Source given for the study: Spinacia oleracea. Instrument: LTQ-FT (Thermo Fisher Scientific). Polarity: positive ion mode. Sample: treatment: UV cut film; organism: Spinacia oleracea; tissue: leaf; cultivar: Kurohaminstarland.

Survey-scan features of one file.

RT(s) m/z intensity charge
779 364.066 2.3e4 -
779 269.101 2.1e4 -
779 394.892 1.4e4 -
781 691.040 3.1e4 -
781 614.263 2.8e4 -
781 552.838 2.6e4 -
781 789.762 2.6e4 -
781 425.261 1.9e4 -
781 394.885 1.9e4 -
781 921.377 1.9e4 -
781 502.581 1.9e4 -
781 460.700 1.8e4 -
781 368.560 1.4e4 -
781 134.053 1.1e4 -
781 345.526 9.5e3 -
783 570.237 9.6e3 -
784 447.189 2.4e4 -
784 570.438 1.6e4 -
784 558.985 1.3e4 -
784 558.735 1.1e4 2
784 552.831 1.1e4 -
784 447.590 9.8e3 -
784 581.641 9.8e3 -
786 447.390 2.1e4 -
786 570.638 1.4e4 -
786 581.843 8.8e3 -
788 441.387 9.7e3 -
789 541.282 1.0e4 -
791 441.186 9.0e3 -
793 570.839 8.0e3 -
795 570.639 1.3e4 -
795 789.775 1.1e4 -
795 587.744 9.9e3 -
795 1382.078 9.5e3 -
795 921.402 8.4e3 -
797 441.388 1.8e4 -
797 570.439 1.2e4 -
799 441.187 1.3e4 -
799 441.588 9.2e3 -
800 587.576 8.9e3 -
